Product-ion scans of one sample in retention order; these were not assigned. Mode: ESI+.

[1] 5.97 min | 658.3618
strong	658.3599 656.3823 655.3610 105.0681
weak	656.8588 655.8877 655.4319 642.4686 624.4620 624.1315 623.4408 603.4048 544.3218 486.2852 483.3592 467.3159 457.3059 407.2574 385.1719 383.3091 317.1363 315.3129 299.1591 288.1976 274.9275 259.1704 248.7487 228.1309 203.0790 197.1314 196.0750 177.1153 175.1568 161.0951 133.0855 89.0609

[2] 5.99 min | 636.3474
strong	636.3489 634.4222 633.4152 633.3710
weak	634.3629 634.3114 633.8552 620.3967 584.8512 575.3194 562.4099 561.3940 489.2560 472.3593 445.2945 391.2267 337.2070 321.2634 298.1303 283.1636 271.1545 247.1696 232.1270 225.1303 221.1338 221.0970 221.0491 210.1059 171.1026 159.1137 155.1083 147.0810 133.0867 131.0837 126.0413 105.0678

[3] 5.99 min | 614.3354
strong	614.3351 105.0707
weak	612.3958 611.8484 611.3598 611.3159 604.8494 600.3947 559.3777 551.2424 529.2720 525.2610 469.2916 459.2754 435.3499 419.2239 401.2557 393.3156 341.0042 317.2065 314.2640 312.1033 309.1177 296.2250 271.1369 263.1571 254.1439 229.0881 223.1117 220.1112 189.1190 167.0709 149.0563 136.9182 120.0831 80.0545

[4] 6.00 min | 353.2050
strong	353.2088
weak	351.2201 343.1534 342.6901 341.7069 337.2541 337.1932 336.2414 335.3022 333.2369 331.3025 329.1934 311.2042 307.1328 306.2464 268.1335 265.1331 259.2435 254.0720 248.0549 245.0669 241.1545 227.0954 211.1222 207.1368 207.0357 183.0769 173.1460 157.0651 143.0198 141.0583 135.0793 131.0915 121.0994 109.1007 95.0145

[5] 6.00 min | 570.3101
strong	570.3118 568.3679 567.3118 313.2754 105.0692
weak	568.3274 567.7992 567.3625 567.2347 552.3945 538.3123 523.2771 509.7288 508.8430 479.3015 465.2464 453.2224 435.1908 426.2251 415.2640 404.3458 393.2491 356.7560 287.1423 284.1432 275.1700 271.1529 265.1578 263.0797 257.1343 181.0686 179.1011 148.1109 144.0788 138.1070 89.0606

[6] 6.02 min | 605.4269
strong	605.4208 603.4065
weak	603.3038 602.4190 587.8990 587.6244 583.3000 570.3161 566.5682 561.2690 467.2871 428.3606 427.3549 425.2167 420.2880 407.3336 363.1255 333.2410 323.1939 307.1503 305.1617 258.1623 256.1738 252.1362 229.1678 192.1599 191.1033 187.1419 174.0848 167.1149 132.0804 125.1008 123.1109 106.0755 97.0656 89.0516

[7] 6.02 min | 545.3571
strong	545.3495 543.3395 542.3765 261.2205
weak	542.3300 535.8383 532.3607 521.8114 499.3208 490.3389 485.2754 478.3059 420.0862 393.1924 389.2585 371.2203 367.2504 345.2411 345.2035 321.2311 318.6956 318.2186 305.1691 253.1933 246.1516 217.1834 199.1451 185.1398 181.1291 167.1024 159.1142 145.0990 139.0812 134.1027 105.0686 102.0675

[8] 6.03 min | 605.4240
strong	605.4230 603.3974
weak	603.7126 603.4902 602.4603 602.4180 602.3499 587.4293 571.3499 503.3442 447.3619 445.3666 432.7391 425.3389 409.3434 399.3148 381.2523 379.2226 371.2143 349.2105 317.2328 309.2861 309.1674 307.2638 307.1482 293.1225 281.1423 279.0995 199.1244 193.0854 175.1111 145.0992 109.0995 105.0667 91.0632 89.0594

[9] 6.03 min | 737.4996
strong	737.4999 735.4871 735.4359
weak	735.3429 734.5275 734.4300 733.4867 733.4413 701.1401 647.4410 577.3265 553.3541 435.3144 427.2230 415.1747 410.1788 403.2413 367.1029 358.1364 353.2440 351.1834 328.9947 320.2433 318.0872 307.2670 263.2389 232.0905 227.7885 199.9013 196.0916 163.1032 143.0755 131.0870 125.0542 119.0865 109.0597

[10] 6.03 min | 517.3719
strong	517.3762 515.3589
weak	515.2996 514.3368 514.2690 482.4362 481.3459 481.3227 478.3266 462.2028 441.6771 429.2859 398.3341 389.2137 385.1777 374.1581 370.2131 339.3182 338.2163 337.2669 334.2294 311.2725 261.1522 227.1277 217.1001 215.0880 215.0208 191.1467 188.1037 186.1102 184.0706 181.0992 163.1518 144.0802 126.0464 119.0837

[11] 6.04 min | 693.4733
strong	693.4758
weak	691.4622 691.4075 690.7421 600.4110 595.2852 591.3170 582.3331 523.3054 489.2878 470.2774 469.2804 467.2368 447.1795 397.2759 395.3146 385.3019 381.2784 359.1890 325.1946 309.1770 306.1299 277.2214 268.1862 216.1470 213.1062 213.0451 201.0089 184.0777 180.0736 161.1286 151.0802 145.1041 107.0797 103.0398 95.0888

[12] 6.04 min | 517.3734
strong	517.3770 515.3596
weak	514.8260 514.3616 501.3246 497.7909 485.8116 481.3712 479.3488 477.0879 461.3465 459.2612 455.2852 428.2547 425.2214 398.1479 373.8822 361.2431 319.1874 312.2583 311.2545 237.0742 227.1999 219.1182 216.1157 215.0581 210.1114 197.1120 184.0704 171.1246 156.1080 155.0662 149.1454 127.0395 91.0210 89.0553

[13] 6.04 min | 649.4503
strong	649.4482 647.4289
weak	647.3873 647.3377 646.3954 641.8634 637.7427 631.3824 615.2921 562.3446 481.2878 471.3477 430.3324 428.1612 424.1361 423.2443 413.1834 407.1939 382.3369 358.2601 317.1489 305.2117 290.1407 265.2527 259.1693 255.1712 237.1390 217.0989 213.1162 190.9072 184.0756 167.1029 133.0869 123.0793 121.0652 100.1218

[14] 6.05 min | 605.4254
strong	605.4243 603.4041
weak	602.4682 602.3950 602.3318 589.4147 585.2646 584.3494 575.2897 559.0718 549.3650 508.2382 495.2623 444.3251 432.2582 427.3624 426.3694 425.3419 395.2918 376.2039 375.2424 363.1595 342.2185 337.2221 327.2773 301.0832 269.3020 228.0683 209.0429 202.1242 175.1401 143.1081 136.0743 119.0901 111.0042 80.0532

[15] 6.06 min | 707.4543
strong	707.4541
weak	705.9203 705.4807 705.4214 704.5130 704.4357 703.8835 703.5261 650.4584 649.4672 591.0067 521.3102 507.2722 490.2834 481.2833 433.2206 423.1704 400.2434 393.3052 387.6702 316.2696 293.1329 277.2000 244.1595 237.1437 235.1277 231.0913 228.2037 227.2015 201.1317 184.0744 182.0880 162.1436 127.1118 125.0935 83.0508

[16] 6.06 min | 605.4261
strong	605.4218
weak	603.3979 603.3455 602.4724 602.3820 602.3365 587.4072 584.3398 529.3633 528.3594 526.3699 519.2921 480.9763 445.1813 369.2468 362.2279 360.0983 320.1074 307.2631 306.2112 301.0904 289.1212 283.1811 281.1256 273.9935 263.0840 258.0644 241.1052 235.0617 206.1153 197.1333 135.1187 128.0430 127.0367 125.1306 109.0199

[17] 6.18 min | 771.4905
strong	771.4865
weak	769.4929 769.4404 768.4733 768.4146 767.4830 688.3924 686.3902 685.3737 563.3763 541.3223 527.8125 507.2709 477.2958 471.3063 461.2180 431.3234 399.3783 399.2295 359.2140 345.1709 302.1384 293.1516 266.1548 263.1134 257.1366 252.0773 246.0790 227.1248 184.0731 183.1390 136.1116 133.0826 90.0627 89.0605 85.0674

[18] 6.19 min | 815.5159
strong	815.5132
weak	813.5169 813.1521 812.5201 812.4551 811.5540 811.4858 793.9109 732.3509 730.3925 729.4108 673.3200 600.3274 595.1200 575.3651 531.3569 495.3322 492.8131 487.3241 481.3582 449.6559 385.2368 314.2109 306.1278 298.1879 199.0988 197.0934 188.1446 184.0725 179.1410 179.1113 169.0978 149.1472 139.1125 139.0281 133.0562

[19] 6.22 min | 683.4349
strong	683.4337
weak	681.4945 681.4148 680.4501 680.4121 679.9387 679.4704 663.4553 663.3899 628.4285 598.3337 597.3262 518.4009 501.4110 473.2958 447.3064 442.2718 435.2147 419.2155 418.7322 417.2453 388.2631 385.2750 379.2049 357.2072 331.1844 305.2136 287.1315 245.1478 217.1304 213.1047 201.0719 184.0707 166.0850 93.0699 89.0570

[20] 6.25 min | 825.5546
strong	825.5565
weak	823.5536 823.4853 823.4513 822.5917 822.5451 821.6157 636.3831 567.7883 479.3013 400.2590 391.3331 377.2462 227.1236 217.1411 185.1419 184.0738 167.1057 133.0869 89.0606

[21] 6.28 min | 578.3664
strong	578.3634 575.4119
weak	576.4159 575.8604 567.3741 559.3774 545.8651 545.3671 483.7783 483.2830 377.2210 333.1911 298.1681 276.1527 265.1688 254.1426 232.1290 221.1409 210.1156 207.0562 199.1262 188.1025 177.1116 155.0992 146.0940 144.0775 133.0848 99.1160 89.0606 87.0429 85.0993

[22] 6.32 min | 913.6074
strong	913.6071
weak	910.6567 909.6569

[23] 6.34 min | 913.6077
strong	913.6080
weak	910.6500 909.6558 133.0853

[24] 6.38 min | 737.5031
strong	737.5029
weak	734.5493

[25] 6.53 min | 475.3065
strong	475.3067 473.3449
weak	472.2960 373.2130 177.1126 133.0845 89.0588

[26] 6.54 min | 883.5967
strong	883.5969
weak	881.5939 881.5447 880.6440 879.6510 879.5468 701.4183 89.0621

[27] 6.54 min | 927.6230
strong	927.6229
weak	925.6051 925.4782 924.7355 924.6381 924.5601 923.6679 923.6091 653.4342 613.3453 134.0896 133.0884 89.0573 87.0434

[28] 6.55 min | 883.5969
strong	883.5957
weak	881.5938 880.6490 880.5686 879.6353 879.5665 133.0851

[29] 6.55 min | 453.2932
strong	453.2935
weak	451.3877 451.3065 450.7886 450.2859 437.3163 437.2334 426.7707 363.2310 362.7252 362.2312 353.2534 351.7029 351.2015 321.1286 275.1115 251.0809 221.1410 219.1184 210.1189 199.1307 196.0879 188.1072 177.1132 175.0941 166.0875 163.1536 155.1021 144.0727 133.0867 131.1052 124.0829 111.0762 89.0599 85.0995

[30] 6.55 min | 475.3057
strong	475.3073 473.3454
weak	472.7994 472.2991 384.2385 373.7174 373.2155 276.1564 221.1391 199.1251 188.1040 177.1132 133.0856 89.0602 85.1014

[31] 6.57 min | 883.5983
strong	883.5954
weak	881.5720 880.6442 879.6453 879.5881 133.0839

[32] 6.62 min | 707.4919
strong	707.4920

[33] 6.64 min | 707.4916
strong	707.4915

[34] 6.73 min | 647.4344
strong	647.4351
weak	645.4512 644.9134 644.4692 644.4106 644.0159 643.9185 629.4086 622.9122 419.2235 319.1033 301.0882 278.2127 271.2650 270.3142 177.1127 131.0719 113.1335 109.1020 89.0583

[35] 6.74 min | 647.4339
strong	647.4340
weak	645.4422 645.4045 644.9308 644.4154 643.9152 643.4072 626.4249 614.3922 605.4023 585.4140 543.2765 451.2178 420.2320 419.2216 391.3317 369.2461 319.1057 315.3017 285.1871 177.1152 133.0854 117.0883

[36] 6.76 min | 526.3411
strong	526.3411
weak	524.6536 524.3621 523.8641 523.8206 523.3298 515.8546 510.4074 509.4068 508.4157 371.2281 341.2989 341.2119 328.1996 327.2050 323.2240 283.1792 279.2054 275.1059 271.2644 257.2542 239.1380 199.1241 184.1204 183.2123 177.1128 169.2030 163.1483 133.0848 117.0852 113.1371 107.0723 99.1145 97.0999 89.0586 85.1020

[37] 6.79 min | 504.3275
strong	504.3259 502.3788 501.3744
weak	502.8253 501.8419 501.8181 406.2456 301.2192 177.1127 133.0874 89.0581 87.0442 85.1016 80.0551

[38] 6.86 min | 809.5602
strong	809.5596
weak	807.5908 807.5437 806.6098 805.6041 805.5130

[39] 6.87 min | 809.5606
strong	809.5604
weak	807.5465 806.6003 805.6109 805.5386

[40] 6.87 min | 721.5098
strong	721.5078
weak	719.4868 719.4432 718.5582 718.4730 283.2626 184.0738 133.0913
